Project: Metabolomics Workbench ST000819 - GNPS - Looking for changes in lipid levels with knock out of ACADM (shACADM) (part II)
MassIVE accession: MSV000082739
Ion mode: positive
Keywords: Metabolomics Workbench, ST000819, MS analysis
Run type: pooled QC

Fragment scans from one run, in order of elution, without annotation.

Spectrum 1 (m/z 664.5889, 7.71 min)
132.146	17
139.148	17
264.262	18
290.254	19
338.278	37
339.285	13
365.285	14
365.303	70
367.318	28
369.343	21
369.359	56
440.228	99
495.261	114
496.265	51
496.284	28
552.330	109
565.569	35
606.442	18
607.379	27
608.395	247
629.503	18
629.525	27
629.545	142
636.645	18
646.562	19
646.612	65
647.553	130
664.584	999

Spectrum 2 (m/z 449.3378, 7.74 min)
59.063	599
59.089	21
95.084	14
410.332	42
419.328	29
428.827	14
432.364	58
449.339	999

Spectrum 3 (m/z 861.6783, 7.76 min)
184.072	54
185.078	13
652.598	7
678.594	27
678.619	53
774.635	11
779.569	6
785.682	17
802.572	13
802.613	124
802.677	39
802.718	13
803.634	6
803.687	461
831.628	9
835.651	10
844.695	15
861.677	999

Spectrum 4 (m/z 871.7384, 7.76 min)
184.073	135
813.683	999
871.737	184

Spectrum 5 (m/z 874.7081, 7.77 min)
184.073	233
185.076	24
691.593	13
787.674	10
815.588	69
815.697	66
816.696	999
844.654	12

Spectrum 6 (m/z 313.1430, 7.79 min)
57.037	10
57.074	20
59.062	15
65.045	11
83.088	24
91.056	824
110.068	42
123.121	11
137.134	16
149.022	999
170.111	61
205.083	310
212.171	20
231.204	20
239.070	109
257.245	32
278.218	34
295.201	58
295.221	22
296.233	334

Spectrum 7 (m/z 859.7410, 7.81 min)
184.073	148
801.683	999
859.733	220

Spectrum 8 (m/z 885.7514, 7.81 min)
184.073	115
825.667	34
826.657	14
826.682	11
827.690	999

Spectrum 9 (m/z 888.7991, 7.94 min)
184.072	161
293.209	15
294.210	18
573.462	13
617.514	31
618.522	51
705.588	11
801.682	999
829.576	32
830.661	88
835.697	10
853.657	27
853.695	11
871.634	13
888.793	72

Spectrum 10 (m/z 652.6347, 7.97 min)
59.064	107
245.230	19
263.236	37
264.268	17
337.275	26
353.272	31
355.285	543
379.283	279
381.301	31
407.312	109
435.349	143
437.358	22
463.375	28
465.403	14
519.444	98
547.472	100
575.502	183
576.570	20
603.572	11
616.607	22
617.547	126
617.586	16
617.621	13
634.607	48
634.653	12
635.525	57
635.611	12
652.627	999

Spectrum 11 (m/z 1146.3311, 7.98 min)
147.062	6
221.086	11
223.061	9
266.999	14
281.049	30
295.098	5
297.084	8
341.017	30
355.071	126
369.127	7
371.102	112
415.042	6
429.090	104
445.118	72
503.105	42
519.144	17
593.146	6
741.186	6
1095.223	6
1111.288	112
1111.357	9
1142.605	14
1146.326	999

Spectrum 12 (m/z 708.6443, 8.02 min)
88.078	34
88.113	301
89.117	6
263.248	6
336.185	17
369.355	9
551.330	5
572.578	5
593.503	6
603.591	42
607.399	6
621.612	21
643.521	15
648.455	22
663.449	29
667.244	14
673.564	6
691.489	18
708.650	999

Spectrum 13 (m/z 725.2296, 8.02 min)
59.063	45
59.076	13
327.219	32
357.204	55
370.360	30
577.505	20
627.518	41
643.525	999
665.507	51
725.227	544

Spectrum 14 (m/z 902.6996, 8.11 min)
184.074	102
573.490	8
587.469	6
613.482	8
743.579	9
815.699	286
843.614	20
844.680	29
849.696	6
867.708	19
902.698	999

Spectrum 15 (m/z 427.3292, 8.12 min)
86.095	7
88.116	8
93.070	11
104.110	9
118.920	14
135.120	5
136.930	15
162.946	112
165.087	8
184.071	33
185.122	9
222.023	41
264.269	91
295.198	15
367.166	8
376.398	13
388.790	13
406.339	18
409.314	7
418.323	281
427.326	999

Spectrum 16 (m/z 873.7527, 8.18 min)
59.064	11
184.073	133
815.699	999

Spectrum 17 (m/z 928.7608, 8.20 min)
184.073	67
277.216	45
337.272	24
487.337	31
489.357	75
491.380	25
515.407	30
537.390	23
575.501	155
577.518	40
599.503	262
601.518	50
611.467	110
613.481	553
615.498	90
637.485	43
743.580	34
769.594	382
779.617	88
793.627	100
855.708	35
868.626	22
869.635	59
870.688	112
875.711	350
893.720	999
910.760	23
911.742	27

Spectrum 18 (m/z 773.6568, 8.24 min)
184.074	20
264.268	27
392.387	11
614.623	149
632.633	545
712.595	19
755.639	69
773.648	999

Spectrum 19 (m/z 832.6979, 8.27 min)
184.073	95
185.077	36
186.078	22
243.210	11
259.205	13
261.222	20
515.411	21
517.428	49
519.443	94
521.457	31
543.445	13
569.460	15
571.477	11
597.488	124
599.508	11
649.524	19
779.655	51
789.579	10
797.665	999
814.699	17

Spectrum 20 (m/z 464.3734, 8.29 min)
57.076	14
59.067	29
74.099	735
88.114	40
149.023	17
162.945	18
171.138	25
278.281	8
280.175	24
341.019	52
343.024	79
405.380	124
425.325	68
429.081	49
429.365	25
429.380	103
431.084	29
434.338	326
434.839	120
446.377	30
447.109	50
447.124	60
464.369	999

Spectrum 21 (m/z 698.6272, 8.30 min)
59.064	50
88.114	183
100.113	43
135.117	49
161.132	93
165.165	40
219.214	62
282.285	62
295.226	97
309.045	55
311.302	46
313.238	56
330.181	48
365.319	60
369.351	999
370.357	120
371.360	244
382.316	51
495.439	58
549.490	49
551.510	62
657.338	54
663.560	265
663.611	41
680.532	55
681.439	110
681.495	41
681.606	55

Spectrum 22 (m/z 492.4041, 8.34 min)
60.081	14
74.099	44
88.113	40
100.115	28
101.110	32
102.128	999
149.026	14
251.046	115
264.270	75
294.287	86
307.116	41
363.171	322
397.079	37
409.245	19
411.083	19
411.107	28
419.221	62
419.241	159
432.448	106
475.169	10
475.291	315
475.310	149
475.377	40
475.414	61
492.402	897

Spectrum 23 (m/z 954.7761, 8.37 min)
307.203	8
339.290	7
489.355	12
575.497	17
577.517	141
601.517	44
603.530	42
615.491	16
619.458	6
637.480	35
639.498	20
663.494	25
767.609	8
774.748	7
779.611	9
795.605	26
809.649	8
819.641	9
821.666	9
861.702	11
867.690	8
901.724	163
919.735	178
936.781	6
936.820	8
937.720	7
937.755	8
954.767	999

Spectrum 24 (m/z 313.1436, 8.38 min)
57.073	18
59.064	118
65.048	15
88.115	20
91.056	719
91.077	62
95.087	18
110.060	20
121.028	42
133.098	17
137.062	39
137.111	17
149.024	999
158.102	24
165.091	18
189.169	13
205.088	329
222.121	14
239.064	44
239.076	22
255.161	15
269.039	16
277.225	24
278.223	108
295.228	33
296.199	41
296.233	186
313.141	566

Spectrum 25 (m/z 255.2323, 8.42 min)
67.061	47
69.072	252
83.084	105
83.092	79
85.059	80
97.070	214
97.103	57
108.083	120
109.101	91
113.958	62
121.103	381
125.093	97
132.145	100
135.119	365
139.111	102
143.078	69
149.135	265
153.127	268
154.095	72
159.006	146
163.143	258
167.145	187
172.987	76
177.162	173
181.082	78
219.206	364
237.220	982
255.229	999

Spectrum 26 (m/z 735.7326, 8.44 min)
59.063	7
88.113	199
184.073	11
264.268	29
600.611	10
604.606	6
612.611	13
630.623	146
636.630	5
648.636	61
735.735	999

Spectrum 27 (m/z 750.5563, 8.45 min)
69.045	12
88.077	7
88.113	144
100.117	6
102.130	18
129.103	5
301.218	5
369.349	54
493.437	13
519.442	7
521.439	7
575.490	5
575.520	5
630.597	6
631.625	14
633.624	6
644.605	17
649.621	23
690.587	14
715.583	24
733.502	8
750.565	999

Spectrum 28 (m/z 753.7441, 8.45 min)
59.063	31
86.096	37
88.115	25
132.138	999
361.284	13
666.616	18
666.653	15
671.565	23
671.585	35
671.612	16
671.633	35
695.589	15
736.538	31
753.739	859

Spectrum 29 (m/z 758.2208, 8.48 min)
147.065	14
184.074	8
207.029	11
221.084	29
266.996	6
281.052	147
295.102	7
326.967	12
341.017	64
355.069	49
369.121	5
415.037	44
429.087	87
475.002	5
503.106	129
758.220	999

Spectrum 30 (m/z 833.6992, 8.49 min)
59.062	17
184.073	33
241.194	8
259.203	11
495.427	9
495.450	11
496.449	29
518.439	6
521.453	25
522.447	7
522.462	13
523.491	9
535.429	18
542.427	18
577.463	11
605.477	6
615.492	12
616.477	8
616.502	6
773.551	12
773.723	6
774.574	19
780.672	6
797.546	6
798.671	200
816.523	14
831.037	13
833.698	999
